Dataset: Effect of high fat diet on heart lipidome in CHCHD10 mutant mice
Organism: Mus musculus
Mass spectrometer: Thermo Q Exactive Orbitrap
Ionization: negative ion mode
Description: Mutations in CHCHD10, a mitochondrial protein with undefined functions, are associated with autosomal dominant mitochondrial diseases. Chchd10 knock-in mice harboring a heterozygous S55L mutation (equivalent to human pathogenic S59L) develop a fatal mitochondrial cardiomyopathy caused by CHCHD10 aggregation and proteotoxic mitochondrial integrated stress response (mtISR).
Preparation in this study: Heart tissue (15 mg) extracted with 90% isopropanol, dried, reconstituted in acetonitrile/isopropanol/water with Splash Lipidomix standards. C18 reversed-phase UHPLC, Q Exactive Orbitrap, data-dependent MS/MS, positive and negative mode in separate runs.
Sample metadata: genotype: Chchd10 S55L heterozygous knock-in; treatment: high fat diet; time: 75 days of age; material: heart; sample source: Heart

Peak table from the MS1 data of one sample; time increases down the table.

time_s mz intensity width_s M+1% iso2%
1209 908.6389 3.0e5 9 51 -
1209 828.5188 2.9e5 12 - -
1209 744.6121 2.9e5 10 37 -
1209 820.5484 1.8e5 13 57 -
1209 897.5201 1.6e5 13 38 -
1209 1498.1186 1.6e5 9 80 42
1209 1161.7376 1.4e5 19 62 -
1209 948.5191 1.2e5 13 55 -
1209 892.6406 1.2e5 11 52 -
1209 931.6397 1.2e5 12 83 33
1209 1178.7813 9.4e4 9 - -
1209 1538.1143 9.3e4 13 62 -
1209 942.5043 7.8e4 11 47 -
1209 1008.7241 6.4e4 7 - -
1209 1562.1131 5.8e4 11 62 -
1209 1580.0807 5.1e4 8 84 -
1209 1526.1387 4.8e4 8 - -
1209 1575.0865 4.7e4 6 - -
1209 346.0560 4.6e4 41 - -
1209 775.6016 4.6e4 22 - -
1209 888.5338 4.4e4 14 - -
1209 1505.1974 4.4e4 6 - -
1210 714.5463 2.9e5 9 42 11
1210 943.6722 1.3e5 9 63 -
1210 1516.1317 1.1e5 8 60 -
1210 832.5446 8.2e4 9 - -
1210 976.6973 5.8e4 7 - -
1210 870.5004 5.5e4 16 - -
1210 1575.2435 5.5e4 8 94 -
1210 1544.2224 5.3e4 16 73 -
1210 688.5293 5.2e4 8 - -
1210 914.5087 4.4e4 9 - -
1210 930.5463 4.4e4 11 - -
1210 1560.1866 4.4e4 13 - -
1211 633.6205 4.5e4 8 - -
1213 892.6829 7.1e4 12 - -
1213 890.6429 6.0e4 8 78 -
1213 822.6360 5.9e4 8 - -
1213 1401.8836 4.7e4 9 70 -
1214 1586.9525 2.6e5 11 95 48
1214 914.6119 2.1e5 11 48 18
1214 820.6143 2.1e5 9 44 -
1214 863.6130 1.4e5 9 71 -
1214 1369.8592 1.4e5 11 74 -
1214 854.5318 4.8e4 12 - -
1215 698.5505 3.2e5 11 47 -
1215 1152.7643 1.4e5 11 77 35
1215 952.6284 9.7e4 11 - -
1215 833.5706 7.8e4 9 57 -
1215 746.5148 5.7e4 66 - -
1215 866.6629 5.6e4 12 44 -
1215 309.1711 5.5e4 122 - -
1215 978.6429 4.4e4 6 - -
1215 838.5958 4.4e4 28 - -
1216 857.6761 4.8e5 11 41 10
1216 910.6562 4.2e5 9 - -
1216 838.6329 1.1e5 11 - -
1216 866.6293 8.5e4 12 57 -
1216 917.6591 8.1e4 9 - -
1216 974.5341 5.1e4 6 - -
1216 837.5987 4.5e4 9 - -
1216 269.0437 3.9e4 14 - -
1217 816.6139 3.9e5 12 - -
1217 231.9318 3.0e5 121 - -
1217 634.8820 2.9e5 13 38 31
1217 953.6217 2.5e5 8 44 16
1217 868.6100 2.1e5 12 67 25
1217 855.5487 1.8e5 13 38 -
1217 852.6559 1.7e5 8 55 -
1217 902.6249 1.6e5 11 55 -
1217 869.6839 1.1e5 8 62 -
1217 906.5499 1.0e5 13 61 -
1217 839.6355 9.4e4 8 - -
1217 970.6084 7.8e4 14 40 -
1217 1517.2074 7.7e4 5 93 -
1217 601.8960 7.4e4 16 - -
1217 600.8976 7.4e4 13 - -
1217 1021.6109 6.3e4 9 - -
1217 897.5871 6.2e4 6 - -
1217 962.5661 5.0e4 9 - -
1217 836.5936 4.8e4 8 - -
1217 958.7220 4.4e4 7 - -
1217 689.5705 4.2e4 11 - -
1219 1209.7343 3.9e5 11 75 -
1219 602.8920 1.4e5 23 47 33
1219 265.1482 1.4e5 12 - -
1219 873.6764 1.2e5 8 64 -
1219 650.9508 8.1e4 64 - -
1219 1277.7232 6.9e4 12 81 -
1219 1543.2208 6.4e4 8 - -
1219 980.1976 4.6e4 5 - -
1219 593.3726 4.3e4 5 - -
1219 327.1805 4.2e4 16 - -
1219 645.5431 4.0e4 8 - -
1219 474.2863 4.0e4 7 - -
1220 834.6365 4.5e5 7 68 21
1220 807.6171 2.3e5 8 56 41
1220 757.6189 2.0e5 11 62 -
1220 755.5804 2.0e5 11 22 -
1220 633.8857 1.4e5 14 - -
